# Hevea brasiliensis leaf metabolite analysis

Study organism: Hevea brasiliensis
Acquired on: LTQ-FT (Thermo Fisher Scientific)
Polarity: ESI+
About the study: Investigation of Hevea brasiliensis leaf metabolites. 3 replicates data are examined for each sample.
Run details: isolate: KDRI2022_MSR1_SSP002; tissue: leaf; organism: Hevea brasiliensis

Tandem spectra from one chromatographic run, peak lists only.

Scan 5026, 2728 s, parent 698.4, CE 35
247.6,9
339.2,19
357.0,35
362.4,13
404.2,7
421.1,11
440.4,8
501.3,12
518.5,34
537.4,100
545.3,11
598.7,8
630.0,10
639.3,36
663.1,27
670.7,11
680.6,13
681.3,43

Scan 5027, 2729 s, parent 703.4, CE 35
365.2,5
421.2,3
541.4,100
542.4,7

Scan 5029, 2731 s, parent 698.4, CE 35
339.2,16
357.3,91
363.4,14
379.2,17
380.2,16
458.4,21
501.4,87
515.7,27
518.6,75
519.4,33
537.4,85
557.2,16
586.5,22
639.4,23
663.3,59
679.6,18
680.8,58
681.5,100

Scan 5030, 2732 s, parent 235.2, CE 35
86.1,100

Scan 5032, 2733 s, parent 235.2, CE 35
86.1,100

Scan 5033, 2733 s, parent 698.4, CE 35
295.6,14
357.2,49
429.4,13
473.2,15
501.2,39
518.0,28
518.8,28
537.5,100
550.3,23
609.3,16
610.5,18
629.0,14
639.4,26
652.0,16
663.4,15
676.4,24
680.5,17
681.4,41

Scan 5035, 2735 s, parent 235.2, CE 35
86.1,100

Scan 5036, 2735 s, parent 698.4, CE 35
357.1,35
365.1,23
371.5,20
485.9,17
501.0,27
501.6,30
518.4,22
537.4,100
586.4,32
630.3,65
639.3,100
652.3,21
653.2,23
654.5,19
663.2,28
671.3,31
680.3,41
681.4,89

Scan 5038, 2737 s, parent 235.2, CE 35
86.1,100

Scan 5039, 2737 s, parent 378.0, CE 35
310.0,100

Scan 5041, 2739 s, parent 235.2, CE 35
86.1,100

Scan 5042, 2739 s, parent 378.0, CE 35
310.0,100

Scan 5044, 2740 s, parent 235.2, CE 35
86.1,100

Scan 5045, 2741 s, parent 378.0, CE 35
310.0,100

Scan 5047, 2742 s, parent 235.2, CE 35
86.1,100

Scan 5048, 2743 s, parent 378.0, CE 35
310.0,100

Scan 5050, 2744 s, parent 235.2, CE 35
86.1,100

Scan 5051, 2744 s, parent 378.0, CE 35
310.0,100

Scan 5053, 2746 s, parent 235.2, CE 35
86.1,100

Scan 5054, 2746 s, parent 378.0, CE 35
310.0,100

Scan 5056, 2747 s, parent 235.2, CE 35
86.1,100

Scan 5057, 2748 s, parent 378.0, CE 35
309.9,100

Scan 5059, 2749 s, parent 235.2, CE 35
86.1,100

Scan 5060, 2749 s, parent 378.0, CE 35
310.0,100

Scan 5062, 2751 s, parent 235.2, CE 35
86.1,100

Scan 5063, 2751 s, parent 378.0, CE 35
310.0,100

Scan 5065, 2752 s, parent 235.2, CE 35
86.1,100

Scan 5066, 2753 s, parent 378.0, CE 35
310.0,100

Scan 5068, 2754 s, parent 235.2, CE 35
86.1,100

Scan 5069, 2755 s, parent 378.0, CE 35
310.0,100

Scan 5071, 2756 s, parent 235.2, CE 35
86.1,100

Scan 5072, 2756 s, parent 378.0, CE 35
310.0,100

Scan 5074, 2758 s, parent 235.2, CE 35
86.2,100

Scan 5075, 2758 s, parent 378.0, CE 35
310.0,100

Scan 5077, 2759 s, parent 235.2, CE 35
86.1,100

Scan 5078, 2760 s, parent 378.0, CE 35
310.0,100

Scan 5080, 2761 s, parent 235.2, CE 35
86.1,100

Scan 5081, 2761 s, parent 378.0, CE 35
310.0,100

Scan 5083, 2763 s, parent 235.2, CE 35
86.1,100

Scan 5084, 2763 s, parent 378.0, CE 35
310.0,100

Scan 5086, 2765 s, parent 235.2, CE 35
86.1,100

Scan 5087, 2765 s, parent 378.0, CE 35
310.0,100

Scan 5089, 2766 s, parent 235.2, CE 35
86.1,100

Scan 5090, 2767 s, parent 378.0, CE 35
310.0,100

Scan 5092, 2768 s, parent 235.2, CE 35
86.1,100

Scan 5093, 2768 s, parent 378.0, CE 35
310.0,100

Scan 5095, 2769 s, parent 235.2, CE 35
86.1,100

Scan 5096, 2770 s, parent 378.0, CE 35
310.0,100

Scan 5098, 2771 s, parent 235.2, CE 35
86.1,100

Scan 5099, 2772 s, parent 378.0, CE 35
310.0,100

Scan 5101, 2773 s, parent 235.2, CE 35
86.1,100

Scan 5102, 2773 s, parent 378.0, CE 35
310.0,100

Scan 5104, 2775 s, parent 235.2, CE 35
86.1,100

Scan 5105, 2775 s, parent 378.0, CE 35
310.0,100

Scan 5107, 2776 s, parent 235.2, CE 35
86.1,100

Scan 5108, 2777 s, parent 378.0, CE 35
310.0,100

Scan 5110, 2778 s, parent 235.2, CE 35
86.1,100

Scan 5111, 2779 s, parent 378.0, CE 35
310.0,100

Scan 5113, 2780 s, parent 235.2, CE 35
86.1,100

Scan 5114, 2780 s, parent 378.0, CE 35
310.0,100

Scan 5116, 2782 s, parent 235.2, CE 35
86.1,100

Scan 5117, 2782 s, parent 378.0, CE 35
310.0,100

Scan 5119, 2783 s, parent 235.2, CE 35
86.1,100

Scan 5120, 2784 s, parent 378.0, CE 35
310.0,100

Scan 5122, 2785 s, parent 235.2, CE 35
86.1,100

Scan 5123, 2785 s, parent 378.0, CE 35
309.9,100

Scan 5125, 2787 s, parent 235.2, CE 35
86.1,100

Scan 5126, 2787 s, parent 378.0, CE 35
310.0,100

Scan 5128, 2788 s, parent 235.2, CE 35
86.1,100

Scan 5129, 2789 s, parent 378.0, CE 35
309.9,100

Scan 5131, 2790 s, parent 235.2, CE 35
86.1,100

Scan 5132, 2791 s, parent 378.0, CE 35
310.0,100

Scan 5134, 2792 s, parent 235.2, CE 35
86.1,100

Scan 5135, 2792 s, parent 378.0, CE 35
310.0,100
